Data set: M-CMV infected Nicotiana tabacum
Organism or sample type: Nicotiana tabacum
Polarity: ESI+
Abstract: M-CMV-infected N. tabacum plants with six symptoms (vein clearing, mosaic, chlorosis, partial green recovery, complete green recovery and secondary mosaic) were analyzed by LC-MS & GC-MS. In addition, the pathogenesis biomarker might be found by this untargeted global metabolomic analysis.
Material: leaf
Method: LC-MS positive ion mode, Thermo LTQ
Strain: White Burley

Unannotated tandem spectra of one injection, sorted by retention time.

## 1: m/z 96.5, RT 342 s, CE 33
97.0 17
95.9 100

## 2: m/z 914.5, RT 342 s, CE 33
879.9 8
878.9 25
877.9 67
753.7 7
659.7 100
497.5 9

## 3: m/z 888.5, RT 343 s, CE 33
869.5 5
868.7 5
854.0 4
852.9 34
851.9 100
829.8 6
819.7 5
631.4 5
627.7 9
606.8 5
605.8 11
604.7 6
603.7 5
595.7 6
284.0 6
283.1 64

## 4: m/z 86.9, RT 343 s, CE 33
86.9 100
69.0 1

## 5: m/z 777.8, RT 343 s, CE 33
524.5 9
523.5 34
522.6 21
521.5 89
498.6 13
497.5 53
496.5 21
495.4 100

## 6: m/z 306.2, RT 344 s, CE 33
289.3 100
288.6 21
287.4 7
271.3 50
261.2 7
233.2 26
231.2 7
215.2 20
205.1 10
179.1 6

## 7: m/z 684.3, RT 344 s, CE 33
429.1 100
358.8 17
358.2 6
355.2 22
341.2 46
325.1 9

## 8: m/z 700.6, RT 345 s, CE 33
683.6 100
682.6 37
681.3 22
430.5 15
429.4 93
411.4 4
375.2 8
357.3 45
269.3 5

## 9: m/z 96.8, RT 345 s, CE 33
97.0 100
55.0 1

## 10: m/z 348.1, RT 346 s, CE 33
331.2 100

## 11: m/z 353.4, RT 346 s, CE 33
336.5 45
335.3 100
317.3 32
295.3 28
293.3 29
262.3 71
247.4 30
242.2 45
184.3 40
179.9 17
179.0 32
107.1 32

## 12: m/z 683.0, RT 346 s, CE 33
668.7 38
667.6 100
665.7 29
664.8 60
664.1 18
651.8 26
650.6 35
649.9 51
647.5 19
635.7 32
622.3 18
615.5 19
614.6 17
613.9 19
611.7 11
584.7 10
567.7 12
547.3 12
520.7 12
519.5 38
452.7 10
427.5 17
426.4 36
416.0 24
413.2 93
369.3 12
354.5 11
315.4 19

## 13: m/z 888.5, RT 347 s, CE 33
869.6 9
868.7 7
853.9 10
852.8 57
851.8 100
851.2 6
627.7 10
609.5 6
606.7 5
605.7 9
595.7 8
284.2 6
283.2 56

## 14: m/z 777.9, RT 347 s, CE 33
522.6 21
521.5 100
498.6 9
497.5 40

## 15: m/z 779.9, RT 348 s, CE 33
523.5 12
522.5 28
521.5 100
498.5 14
497.5 56

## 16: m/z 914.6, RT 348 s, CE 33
880.0 15
878.9 45
877.9 100
659.7 15
658.9 5
657.6 9
283.0 6

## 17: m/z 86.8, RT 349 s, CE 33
86.9 100

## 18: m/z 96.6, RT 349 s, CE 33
96.9 22
95.9 100

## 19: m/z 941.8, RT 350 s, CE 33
780.8 4
779.7 9
686.6 19
685.5 63
660.6 27
659.6 100
523.6 5
497.5 7

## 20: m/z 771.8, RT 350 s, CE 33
520.5 10
519.5 43
494.4 20
493.4 100

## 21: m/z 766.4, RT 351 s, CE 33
749.8 5
747.7 7
731.6 7
587.7 100
585.3 5
569.6 20
509.5 5
493.6 4
483.6 7
482.6 9
335.4 12

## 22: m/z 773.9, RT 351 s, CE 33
521.6 8
520.5 43
519.6 28
495.4 17
494.4 100
493.5 67
492.5 6
491.4 5

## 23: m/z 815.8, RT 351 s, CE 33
797.7 85
796.1 5
779.6 16
761.5 4
747.4 5
744.7 5
595.5 5
538.5 6
537.4 16
536.5 95
535.6 71
521.5 22
520.5 100
519.4 96
498.5 4

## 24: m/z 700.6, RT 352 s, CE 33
683.7 87
682.9 40
681.5 29
443.4 5
430.4 14
429.4 100
375.3 5
358.3 7
357.3 42

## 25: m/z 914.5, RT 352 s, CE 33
879.9 4
878.8 32
877.8 100
575.7 5

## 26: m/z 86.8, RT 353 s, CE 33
86.8 100
70.0 1
69.0 1
56.9 1

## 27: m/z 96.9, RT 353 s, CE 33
97.0 24
95.9 100

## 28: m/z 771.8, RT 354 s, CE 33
522.6 10
521.4 41
520.4 7
519.5 30
494.6 13
493.5 66
492.5 19
491.5 100

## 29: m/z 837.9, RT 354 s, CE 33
779.8 38
778.8 100
655.9 4
654.7 7

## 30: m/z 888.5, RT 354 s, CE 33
870.5 4
869.6 8
868.6 6
853.9 23
852.9 43
851.9 100
837.9 5
627.7 8
626.8 5
605.6 10
604.7 7
603.6 6
595.8 7
284.2 8
283.1 79
